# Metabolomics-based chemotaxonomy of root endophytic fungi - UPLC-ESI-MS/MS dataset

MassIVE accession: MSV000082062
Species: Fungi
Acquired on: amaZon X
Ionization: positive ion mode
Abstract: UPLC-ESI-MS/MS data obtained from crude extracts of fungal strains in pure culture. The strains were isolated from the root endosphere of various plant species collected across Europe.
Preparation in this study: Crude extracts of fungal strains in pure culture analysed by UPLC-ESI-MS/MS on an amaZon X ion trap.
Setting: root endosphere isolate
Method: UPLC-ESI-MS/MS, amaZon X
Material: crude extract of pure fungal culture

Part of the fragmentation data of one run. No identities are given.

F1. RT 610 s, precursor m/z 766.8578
Large, 33-100%	749.412
Medium, 8-33%	291.073, 335.022, 750.373
Small, 0-8%	220.998, 235.059, 247.124, 255.003, 261.054, 265.045, 279.000, 289.134, 292.096, 299.033, 308.993, 317.117, 319.214, 323.053, 343.013, 352.984, 359.048, 361.061, 371.103, 387.083, 397.083, 441.138, 485.046, 573.265, 617.379, 623.180, 661.374, 662.472, 705.345, 706.372, 748.344, 749.933

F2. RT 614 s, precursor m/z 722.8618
Large, 33-100%	705.353
Medium, 8-33%	291.113, 334.974, 706.353
Small, 0-8%	217.048, 235.045, 247.072, 255.012, 264.905, 283.068, 289.174, 292.183, 299.055, 308.933, 353.068, 358.985, 386.959, 397.082, 424.862, 427.021, 449.055, 485.198, 491.141, 510.562, 529.229, 535.203, 579.092, 579.266, 616.783, 617.250, 660.910, 661.202, 661.407, 704.449, 704.768, 705.951

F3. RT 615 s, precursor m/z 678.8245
Large, 33-100%	661.333
Medium, 8-33%	291.121, 335.119, 617.240, 662.335
Small, 0-8%	221.032, 235.008, 247.068, 248.064, 255.010, 264.969, 270.922, 273.121, 278.947, 282.957, 289.006, 292.111, 299.120, 309.060, 314.952, 317.103, 322.961, 334.744, 336.024, 343.061, 352.971, 371.117, 379.024, 529.190, 534.880, 535.185, 536.060, 573.276, 574.239, 618.372

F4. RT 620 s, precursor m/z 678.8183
Large, 33-100%	661.336
Medium, 8-33%	291.054, 662.315
Small, 0-8%	217.039, 219.110, 220.978, 234.854, 247.046, 247.174, 248.097, 254.978, 264.801, 283.093, 290.186, 292.028, 300.055, 309.039, 317.120, 334.875, 335.101, 336.104, 343.006, 353.073, 363.068, 397.126, 446.999, 469.099, 505.086, 529.183, 535.074, 573.344, 617.234, 618.325, 658.487, 660.350, 660.615

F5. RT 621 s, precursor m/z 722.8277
Large, 33-100%	705.387
Medium, 8-33%	291.072, 299.049, 334.992, 579.164, 706.316
Small, 0-8%	220.995, 247.048, 253.086, 264.967, 278.995, 283.030, 292.032, 297.079, 304.943, 308.987, 317.262, 336.030, 342.871, 352.994, 359.008, 379.024, 397.031, 397.211, 405.055, 422.308, 426.116, 428.988, 465.553, 529.203, 573.270, 617.272, 661.349, 703.385, 704.629, 704.863

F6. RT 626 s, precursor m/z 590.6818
Large, 33-100%	573.254
Medium, 8-33%	291.036, 447.079, 574.255
Small, 0-8%	177.011, 254.977, 292.081, 315.231, 334.938, 335.111, 352.304, 358.937, 403.016, 441.086, 448.060, 485.204, 529.256, 572.303, 572.777

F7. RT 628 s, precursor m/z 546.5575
Large, 33-100%	529.209
Medium, 8-33%	335.060, 403.047, 530.188
Small, 0-8%	177.028, 247.072, 283.259, 291.051, 315.023, 334.712, 336.004, 404.050, 407.095, 441.149, 442.072, 485.024, 527.184, 528.247

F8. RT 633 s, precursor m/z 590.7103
Large, 33-100%	573.266
Medium, 8-33%	291.154, 446.994, 485.176, 574.260
Small, 0-8%	164.959, 216.959, 221.002, 247.056, 264.928, 283.050, 291.993, 302.804, 316.991, 321.147, 335.022, 342.990, 349.959, 381.084, 403.084, 416.178, 425.178, 427.147, 447.137, 479.147, 507.334, 529.204, 552.365, 555.178, 561.489, 562.024, 562.590, 570.116, 571.983, 572.309, 572.775

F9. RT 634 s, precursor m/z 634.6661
Large, 33-100%	617.309
Medium, 8-33%	291.036, 335.009, 409.054, 491.105, 520.189, 521.235, 618.297
Small, 0-8%	221.000, 223.063, 248.144, 252.991, 263.053, 334.780, 335.174, 336.070, 348.022, 353.990, 357.928, 379.240, 422.908, 447.014, 447.975, 485.167, 502.168, 529.286, 542.194, 554.445, 569.991, 573.235, 595.100, 600.254, 603.867, 616.260, 617.950, 627.240

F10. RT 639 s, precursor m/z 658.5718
Large, 33-100%	584.294, 640.309, 641.280
Medium, 8-33%	585.264, 638.282
Small, 0-8%	281.997, 283.069, 285.201, 337.909, 374.287, 374.986, 411.879, 506.710, 507.659, 566.293, 567.114, 583.752, 609.956, 610.391, 639.384, 640.744

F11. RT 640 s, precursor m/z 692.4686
Large, 33-100%	482.002, 644.475, 675.395
Medium, 8-33%	260.987, 305.128, 348.989, 388.110, 410.138, 434.018, 482.939, 483.090, 535.372, 536.210, 551.433, 627.427, 640.241, 643.959, 645.397, 673.222, 676.200
Small, 0-8%	298.945, 305.927, 407.996, 479.985, 492.573, 512.334, 524.679, 549.480, 552.273, 632.280, 638.836, 654.389, 672.194, 674.465, 676.453, 676.615

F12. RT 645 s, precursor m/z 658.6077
Large, 33-100%	584.042, 584.281, 640.113, 640.361, 641.414
Medium, 8-33%	267.022, 282.996, 337.116, 357.029, 369.834, 382.943, 393.776, 459.168, 547.584, 584.427, 585.181, 617.022, 623.210, 640.967, 642.352
Small, 0-8%	223.128, 307.321, 315.306, 372.897, 380.022, 382.169, 405.804, 440.898, 507.178, 508.928, 510.178, 528.366, 567.282, 575.835, 588.683, 639.730

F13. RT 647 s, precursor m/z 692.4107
Large, 33-100%	675.333
Medium, 8-33%	305.013, 305.998, 348.966, 410.009, 474.209, 535.115, 551.250, 581.118, 606.803, 657.928, 674.400, 674.887, 676.103, 676.427
Small, 0-8%	261.087, 289.022, 299.960, 349.866, 379.263, 379.804, 385.027, 412.013, 531.054, 536.130, 546.370, 549.338, 577.438, 588.241, 591.116, 629.281, 634.195, 638.803, 644.338, 649.616, 673.275

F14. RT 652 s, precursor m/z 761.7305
Large, 33-100%	293.043, 541.251, 689.403, 707.422, 708.397, 725.392, 743.425
Medium, 8-33%	294.046, 501.337, 505.085, 527.174, 528.221, 542.273, 575.428, 577.486, 671.273, 679.631, 690.483, 726.339, 726.512, 744.484
Small, 0-8%	379.090, 479.241, 491.022, 505.928, 545.164, 553.215, 597.179, 629.179, 644.864, 653.187, 671.396, 672.283, 687.063, 697.514, 745.087

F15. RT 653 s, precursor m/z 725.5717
Large, 33-100%	415.147, 509.202, 671.319, 689.371, 707.475, 708.381
Medium, 8-33%	231.066, 293.091, 397.146, 397.885, 398.055, 411.067, 413.061, 457.053, 461.091, 491.245, 492.191, 505.285, 506.183, 510.009, 510.206, 541.171, 553.209, 605.772, 653.433, 654.335, 658.587, 670.460, 672.367, 690.431, 697.330, 706.330
Small, 0-8%	376.926, 414.168, 441.015, 507.208

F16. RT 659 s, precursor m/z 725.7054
Large, 33-100%	397.040, 415.020, 509.207, 671.387, 689.332, 690.409, 707.349, 708.447
Medium, 8-33%	231.044, 239.933, 293.140, 412.974, 414.021, 416.034, 491.207, 492.415, 501.202, 505.288, 510.201, 523.217, 535.268, 536.217, 541.319, 653.408, 654.310
Small, 0-8%	232.098, 249.897, 399.740, 445.165, 600.308, 635.269, 641.347, 697.395, 706.152, 709.365, 723.381

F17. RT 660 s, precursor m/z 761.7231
Large, 33-100%	527.186, 541.201, 689.404, 707.399, 708.441, 725.384, 743.439
Medium, 8-33%	293.078, 376.997, 409.894, 433.105, 447.994, 492.786, 509.153, 542.180, 545.173, 575.413, 577.422, 607.202, 636.210, 653.279, 671.286, 678.397, 679.346, 680.371, 690.392, 709.131, 709.387, 724.517, 726.475, 744.421, 745.389
Small, 0-8%	491.200, 499.930, 520.169, 706.545

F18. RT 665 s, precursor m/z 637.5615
Large, 33-100%	259.023
Medium, 8-33%	187.969, 203.007, 260.037
Small, 0-8%	203.984, 219.115, 262.960, 323.090, 333.022, 339.742, 353.929, 401.178, 407.109, 408.178, 419.172, 469.303, 498.865, 504.211, 511.085, 530.178, 537.053, 554.498, 577.991, 581.179, 582.280, 583.323, 587.323, 589.530, 594.865, 617.264, 617.464, 618.040, 618.357, 619.014, 619.463, 620.383

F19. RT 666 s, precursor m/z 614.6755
Large, 33-100%	415.074
Medium, 8-33%	220.985, 308.894, 370.782, 533.065, 597.165, 597.371
Small, 0-8%	182.898, 238.945, 277.103, 327.113, 371.140, 371.928, 372.807, 381.115, 386.991, 396.836, 397.741, 402.912, 411.115, 411.866, 416.140, 440.272, 469.177, 496.897, 500.897, 502.928, 509.147, 519.085, 521.803, 539.366, 569.070, 594.293, 595.259, 596.068, 596.756

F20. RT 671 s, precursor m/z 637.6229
Large, 33-100%	202.939, 259.210, 269.084, 306.928, 311.991, 344.992, 374.016, 420.303, 480.835, 487.241, 493.209, 501.210, 537.679, 548.835, 550.147, 556.711, 581.345, 593.357, 599.230, 602.366, 602.773, 607.140, 617.037, 617.341, 618.367
Medium, 8-33%	209.991, 250.053, 260.959, 299.053, 333.085, 399.084, 476.991, 496.303, 518.178, 618.782, 619.272

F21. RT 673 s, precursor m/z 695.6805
Large, 33-100%	659.359, 660.434, 677.421, 678.391
Medium, 8-33%	309.995, 414.163, 416.973, 505.113, 552.433, 579.198, 623.235, 633.374, 640.053, 641.319, 648.133, 650.391, 675.378, 679.289
Small, 0-8%	224.772, 366.986, 405.834, 429.056, 457.960, 493.135, 516.211, 595.178, 612.401, 614.484, 618.397, 623.564, 624.525, 631.321, 636.147, 642.319, 648.902, 679.803

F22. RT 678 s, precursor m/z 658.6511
Large, 33-100%	640.324, 641.318
Medium, 8-33%	220.902, 271.055, 282.980, 314.942, 459.054, 638.362, 639.488, 642.340
Small, 0-8%	221.060, 270.870, 292.881, 309.043, 327.335, 331.949, 347.034, 364.855, 371.113, 374.088, 398.997, 424.240, 437.866, 440.800, 460.045, 465.269, 497.116, 499.023, 584.397, 590.178, 595.973, 599.148, 600.226, 612.230, 623.399, 639.203

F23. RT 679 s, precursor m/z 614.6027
Large, 33-100%	415.011, 597.278
Medium, 8-33%	221.043, 598.380
Small, 0-8%	219.081, 270.755, 271.033, 283.078, 292.866, 308.986, 310.937, 314.273, 314.802, 315.200, 316.020, 327.068, 353.118, 370.835, 371.120, 411.806, 416.033, 446.097, 465.129, 493.951, 508.873, 523.240, 523.804, 534.152, 552.164, 553.076, 553.295, 594.382, 595.456, 596.312, 596.829, 597.923

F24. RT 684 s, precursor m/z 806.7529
Large, 33-100%	384.026, 545.167, 645.259
Medium, 8-33%	265.987, 385.028, 546.160, 646.219, 786.341
Small, 0-8%	244.102, 267.052, 283.998, 285.006, 386.040, 402.000, 547.145, 563.203, 647.255, 784.389, 785.358, 787.399

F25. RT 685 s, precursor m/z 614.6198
Large, 33-100%	223.085, 310.144, 315.253, 341.024, 415.123, 416.133, 420.983, 462.240, 533.241, 541.741, 591.839, 597.036, 597.320, 597.523
Medium, 8-33%	211.959, 221.087, 271.118, 280.084, 292.959, 310.959, 333.022, 349.959, 362.209, 425.280, 474.344, 475.053, 513.147, 530.710, 532.401, 538.085, 569.002, 571.179, 579.960, 592.584, 594.946, 595.269

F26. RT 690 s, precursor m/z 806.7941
Large, 33-100%	383.995, 545.117, 645.267
Medium, 8-33%	384.970, 401.983, 546.164, 646.249
Small, 0-8%	265.903, 266.120, 270.959, 283.956, 386.079, 414.022, 418.928, 437.053, 502.991, 503.691, 511.053, 514.149, 546.296, 547.182, 551.147, 583.142, 591.246, 623.466, 634.085, 647.178, 647.575, 725.178, 747.446, 760.950, 764.399, 785.227, 787.269, 787.506, 788.453

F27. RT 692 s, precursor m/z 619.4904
Large, 33-100%	499.076, 543.170, 589.182, 596.179, 599.161, 600.250
Medium, 8-33%	188.990, 214.897, 277.118, 279.022, 319.834, 322.116, 322.959, 362.840, 431.241, 432.491, 444.991, 471.303, 505.116, 512.154, 538.303, 539.154, 545.022, 561.919, 572.648, 582.149, 582.524, 584.116, 589.743, 591.147, 599.395, 601.268, 611.303, 617.095
Small, 0-8%	499.163, 609.429

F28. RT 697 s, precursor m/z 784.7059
Large, 33-100%	503.397, 536.180, 569.334, 584.084, 599.276, 612.272, 620.803, 625.491, 679.303, 700.335, 700.714, 701.433, 746.299, 747.509, 749.085, 755.649, 762.433, 764.375, 764.746, 765.244, 767.180, 767.486, 773.710
Medium, 8-33%	321.897, 441.059, 483.334, 523.084, 535.772, 539.210, 580.272, 619.312, 628.553, 693.490, 722.277, 725.310, 747.197

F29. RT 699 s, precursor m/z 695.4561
Large, 33-100%	270.148, 335.053, 411.173, 415.086, 575.412, 596.928, 612.897, 653.241, 676.234, 677.231
Medium, 8-33%	260.991, 311.147, 373.050, 382.903, 390.740, 395.092, 400.990, 499.085, 510.366, 511.022, 542.219, 578.085, 581.111, 593.150, 605.117, 613.442, 636.494, 637.530, 648.991, 654.309, 658.178, 673.398, 675.196, 676.618, 677.928, 693.428

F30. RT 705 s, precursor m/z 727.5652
Large, 33-100%	709.297, 710.303
Medium, 8-33%	447.049
Small, 0-8%	285.029, 301.085, 312.904, 346.928, 395.398, 396.365, 415.079, 444.928, 448.015, 464.928, 491.053, 513.023, 516.241, 537.231, 562.772, 564.836, 607.295, 622.366, 626.959, 642.805, 643.089, 654.328, 663.086, 666.652, 671.500, 689.318, 690.550, 706.441, 707.444, 708.246, 708.414, 709.855, 719.928
